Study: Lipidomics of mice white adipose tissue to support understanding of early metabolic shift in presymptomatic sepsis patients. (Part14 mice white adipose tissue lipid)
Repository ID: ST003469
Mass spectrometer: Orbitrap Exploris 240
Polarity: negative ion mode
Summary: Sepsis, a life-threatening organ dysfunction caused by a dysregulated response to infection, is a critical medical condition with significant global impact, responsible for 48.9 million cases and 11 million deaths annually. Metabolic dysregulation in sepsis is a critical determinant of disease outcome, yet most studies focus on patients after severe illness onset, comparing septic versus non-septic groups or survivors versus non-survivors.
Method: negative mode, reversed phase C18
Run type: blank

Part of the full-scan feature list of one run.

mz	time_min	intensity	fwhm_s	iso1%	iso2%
743.139	11.41	1.0e6	9	65	55
996.077	11.41	9.9e5	10	72	94
815.178	11.41	1.2e5	9	-	-
977.152	11.42	6.6e5	11	89	73
981.151	11.42	1.5e5	9	49	-
950.159	11.42	1.2e5	11	-	-
951.157	11.43	1.2e5	12	63	-
1152.026	11.66	1.0e5	11	93	70
219.845	11.69	6.6e5	150	-	-
204.974	11.74	1.1e5	150	-	-
1025.161	11.79	5.3e5	18	96	94
1188.000	11.79	1.1e5	17	-	-
1198.029	11.82	2.4e5	12	71	-
1196.031	11.82	1.4e5	13	107	-
303.939	11.97	2.0e5	149	-	-
1146.111	11.97	1.1e5	17	101	-
1148.110	11.98	1.3e5	14	76	53
257.819	12.04	1.8e5	149	-	-
1112.127	12.05	1.1e5	15	-	-
1102.087	12.06	4.0e5	11	-	-
893.155	12.06	2.0e5	13	78	-
1110.126	12.06	1.2e5	15	-	-
1128.035	12.07	3.0e5	11	-	-
965.194	12.07	2.6e5	12	-	-
1003.170	12.07	2.2e5	11	66	47
1028.188	12.07	2.1e5	7	86	93
1081.193	12.07	1.8e5	11	52	40
1126.036	12.07	1.8e5	11	85	-
1096.055	12.07	1.2e5	10	42	-
1142.058	12.07	1.1e5	12	-	-
1138.063	12.08	5.3e5	12	70	61
1127.168	12.08	2.0e5	13	96	83
1092.058	12.09	4.0e5	11	82	69
1100.089	12.09	3.6e5	11	97	-
1103.087	12.09	3.1e5	11	68	37
1111.127	12.09	1.2e5	15	-	-
1011.200	12.10	8.0e5	11	97	93
1136.065	12.10	3.4e5	12	90	-
966.195	12.10	2.7e5	11	85	-
1079.188	12.10	2.3e5	11	68	-
1129.035	12.10	2.2e5	11	105	74
1001.171	12.10	1.8e5	11	96	-
895.154	12.10	1.5e5	11	-	-
1072.106	12.10	1.2e5	13	64	-
1090.060	12.12	2.8e5	11	104	-
1062.065	12.15	1.4e5	13	73	-
1201.027	12.19	1.1e5	11	-	-
255.822	12.20	1.7e5	113	-	-
1025.161	12.23	7.3e5	12	94	96
1198.029	12.24	2.4e5	12	85	76
1187.999	12.24	1.1e5	12	77	70
1196.031	12.25	1.6e5	14	104	-
1242.076	12.28	1.3e5	11	86	70
221.842	12.32	4.3e5	151	-	-
1161.054	12.50	2.1e5	12	-	-
1070.129	12.50	1.3e5	9	68	30
1042.132	12.50	1.3e5	13	-	-
1068.131	12.50	1.2e5	13	-	-
1057.156	12.51	9.4e5	12	62	-
1065.187	12.51	3.2e5	10	-	-
1060.167	12.51	1.8e5	12	41	29
1059.095	12.51	1.5e5	12	62	-
1067.193	12.51	1.4e5	10	-	-
1154.021	12.51	1.4e5	14	-	-
1151.025	12.51	1.4e5	14	-	-
1009.234	12.51	1.4e5	10	-	-
1008.236	12.51	1.2e5	12	-	-
1026.162	12.53	4.0e5	12	88	-
1096.108	12.53	1.1e5	8	80	-
1064.187	12.54	3.5e5	11	-	-
1007.235	12.54	1.4e5	12	-	-
1066.184	12.55	2.6e5	10	-	-
1160.052	12.55	1.9e5	10	-	-
1150.025	12.55	1.9e5	12	-	-
1068.202	12.55	1.5e5	10	69	93
1043.138	12.55	1.2e5	12	-	-
1105.137	12.55	1.2e5	9	105	-
1155.021	12.55	1.1e5	10	62	-
1041.090	12.57	3.1e5	12	34	-
1162.052	12.57	2.2e5	14	81	62
1152.024	12.57	2.2e5	14	83	-
1069.131	12.57	1.7e5	12	-	-
1067.124	12.57	1.3e5	13	-	-
1032.100	12.57	1.1e5	11	-	-
1059.159	12.58	2.4e5	12	-	-
489.829	12.59	1.3e5	159	-	-
1052.173	12.63	1.9e5	9	-	-
1062.064	12.64	4.5e5	9	77	60
1052.038	12.64	2.6e5	10	-	-
1050.039	12.64	1.4e5	11	-	-
1060.065	12.66	3.3e5	8	90	-
1051.176	12.66	1.1e5	12	-	-
1053.170	12.67	2.0e5	14	-	-
1053.037	12.67	2.0e5	10	106	-
1070.093	12.67	1.8e5	9	64	107
229.874	12.67	1.7e5	150	-	-
1051.039	12.67	1.3e5	9	-	-
256.955	12.72	2.8e5	155	-	-
1032.188	12.73	1.7e5	10	50	-
1079.187	12.74	1.1e6	11	-	-
